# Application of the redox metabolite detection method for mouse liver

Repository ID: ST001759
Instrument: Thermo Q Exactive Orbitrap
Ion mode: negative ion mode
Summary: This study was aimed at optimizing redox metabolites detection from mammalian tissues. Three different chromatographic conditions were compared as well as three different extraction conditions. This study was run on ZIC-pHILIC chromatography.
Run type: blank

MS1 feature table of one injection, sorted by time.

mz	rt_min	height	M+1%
291.160	15.16	1.2e4	-
187.061	15.18	1.9e4	-
125.097	15.18	1.8e4	-
150.938	15.18	1.7e4	-
142.051	15.18	1.6e4	-
173.118	15.18	1.5e4	-
368.871	15.18	1.5e4	-
225.150	15.18	1.3e4	-
291.895	15.18	1.2e4	-
162.020	15.18	1.1e4	-
114.020	15.21	2.5e4	-
134.986	15.21	2.0e4	-
288.895	15.21	1.7e4	-
139.015	15.21	1.7e4	-
116.072	15.21	1.7e4	-
315.886	15.21	1.4e4	-
170.997	15.21	1.4e4	-
440.861	15.21	1.3e4	-
388.835	15.21	1.2e4	-
172.106	15.21	1.2e4	-
116.035	15.23	2.4e4	-
149.061	15.23	2.2e4	-
123.009	15.23	1.7e4	-
282.911	15.23	1.7e4	-
308.883	15.23	1.6e4	-
336.899	15.23	1.6e4	-
156.952	15.23	1.6e4	-
196.011	15.23	1.3e4	-
181.087	15.23	1.3e4	-
253.145	15.23	1.2e4	-
292.192	15.26	1.5e4	-
211.134	15.28	1.9e4	-
179.989	15.28	1.6e4	-
310.902	15.28	1.3e4	-
168.013	15.31	1.8e4	-
252.944	15.31	1.4e4	-
370.844	15.31	1.3e4	-
170.082	15.31	1.2e4	-
167.038	15.33	2.4e4	-
234.158	15.33	2.3e4	-
83.014	15.33	1.5e4	-
395.969	15.33	1.3e4	-
353.201	15.33	1.1e4	-
450.817	15.33	1.1e4	-
234.933	15.36	1.7e4	-
270.252	15.36	1.4e4	-
308.883	15.36	1.2e4	-
377.861	15.36	1.2e4	-
355.188	15.38	1.4e4	-
247.931	15.38	1.2e4	-
159.103	15.41	2.2e4	-
247.912	15.41	1.7e4	-
206.163	15.41	1.5e4	-
94.030	15.41	1.5e4	-
225.186	15.41	1.5e4	-
163.040	15.41	1.3e4	-
341.869	15.41	1.3e4	-
166.044	15.41	1.3e4	-
276.901	15.44	2.3e4	-
192.103	15.44	1.7e4	-
182.956	15.44	1.6e4	-
315.058	15.44	1.3e4	-
197.082	15.44	1.2e4	-
139.077	15.46	1.8e4	-
274.925	15.46	1.3e4	-
155.947	15.46	1.3e4	-
123.056	15.49	2.4e4	-
207.139	15.49	2.2e4	-
160.062	15.49	2.2e4	-
168.013	15.49	1.9e4	-
168.949	15.49	1.7e4	-
166.066	15.49	1.4e4	-
83.014	15.49	1.3e4	-
304.861	15.49	1.2e4	-
151.051	15.49	1.2e4	-
153.092	15.51	2.3e4	-
118.009	15.51	1.8e4	-
223.077	15.51	1.7e4	-
410.825	15.51	1.7e4	-
166.051	15.51	1.4e4	-
251.947	15.54	2.0e4	-
96.985	15.54	2.0e4	-
269.212	15.54	1.8e4	-
126.020	15.54	1.6e4	-
331.000	15.54	1.5e4	-
163.077	15.54	1.5e4	-
108.046	15.54	1.4e4	-
516.800	15.54	1.2e4	-
200.958	15.54	1.1e4	-
141.056	15.56	2.2e4	-
254.221	15.56	2.0e4	-
176.942	15.56	1.9e4	-
172.106	15.56	1.6e4	-
181.087	15.56	1.4e4	-
239.202	15.56	1.3e4	-
436.828	15.56	1.2e4	-
191.108	15.56	1.1e4	-
167.038	15.59	2.1e4	-
116.072	15.59	1.6e4	-
348.883	15.59	1.4e4	-
170.082	15.59	1.4e4	-
355.878	15.59	1.4e4	-
305.874	15.59	1.3e4	-
225.150	15.59	1.2e4	-
416.842	15.61	1.8e4	-
170.997	15.61	1.5e4	-
305.212	15.61	1.4e4	-
134.961	15.61	1.3e4	-
266.929	15.61	1.3e4	-
260.929	15.64	1.6e4	-
166.044	15.64	1.2e4	-
382.866	15.64	1.2e4	-
464.992	15.64	1.2e4	-
80.012	15.64	1.2e4	-
440.861	15.64	1.2e4	-
182.956	15.66	1.6e4	-
224.028	15.66	1.5e4	-
238.128	15.66	1.3e4	-
74.025	15.66	1.2e4	-
141.019	15.66	1.2e4	-
257.925	15.66	1.1e4	-
392.835	15.66	1.1e4	-
450.817	15.69	2.0e4	-
123.020	15.69	1.8e4	-
113.036	15.69	1.6e4	-
368.871	15.69	1.5e4	-
155.947	15.69	1.5e4	-
139.015	15.69	1.5e4	-
236.174	15.69	1.3e4	-
173.118	15.69	1.2e4	-
156.952	15.71	1.6e4	-
139.040	15.71	1.5e4	-
183.139	15.71	1.5e4	-
130.095	15.71	1.4e4	-
119.050	15.71	1.4e4	-
83.014	15.71	1.3e4	-
107.934	15.71	1.3e4	-
105.056	15.74	2.1e4	-
234.933	15.74	2.0e4	-
235.905	15.74	1.9e4	-
153.031	15.74	1.7e4	-
116.072	15.74	1.5e4	-
173.046	15.74	1.3e4	-
181.087	15.74	1.3e4	-
482.825	15.74	1.2e4	-
297.244	15.74	1.1e4	-
286.923	15.76	2.4e4	-
162.957	15.76	2.0e4	-
125.061	15.76	1.9e4	-
160.062	15.76	1.7e4	-
176.942	15.76	1.6e4	-
221.155	15.76	1.4e4	-
252.892	15.76	1.2e4	-
151.077	15.79	2.4e4	-
170.082	15.79	1.6e4	-
192.103	15.79	1.5e4	-
336.899	15.79	1.3e4	-
255.919	15.79	1.2e4	-
305.875	15.79	1.1e4	-
221.118	15.81	1.4e4	-
156.955	15.81	1.2e4	-
255.901	15.84	1.7e4	-
108.046	15.84	1.6e4	-
130.051	15.84	1.6e4	-
72.970	15.84	1.4e4	-
235.134	15.84	1.3e4	-
182.010	15.86	1.8e4	-
166.066	15.86	1.4e4	-
179.056	15.86	1.4e4	-
291.895	15.86	1.2e4	-
140.035	15.89	2.4e4	-
130.087	15.89	2.1e4	-
168.013	15.89	1.9e4	-
150.938	15.89	1.7e4	-
151.051	15.89	1.6e4	-
139.015	15.89	1.6e4	-
292.192	15.89	1.3e4	-
269.212	15.89	1.2e4	-
199.098	15.91	2.4e4	-
165.997	15.91	2.3e4	-
223.134	15.91	2.1e4	-
96.988	15.91	1.3e4	-
257.925	15.91	1.2e4	-
164.955	15.94	2.3e4	-
168.949	15.94	1.5e4	-
464.991	15.94	1.5e4	-
428.826	15.94	1.4e4	-
107.934	15.94	1.3e4	-
274.925	15.94	1.3e4	-
162.093	15.94	1.3e4	-
412.850	15.94	1.1e4	-
221.182	15.96	2.4e4	-
201.113	15.96	2.0e4	-
182.956	15.96	1.6e4	-
126.020	15.96	1.5e4	-
142.051	15.96	1.4e4	-
234.933	15.99	1.8e4	-
322.863	15.99	1.7e4	-
158.976	15.99	1.7e4	-
163.113	15.99	1.6e4	-
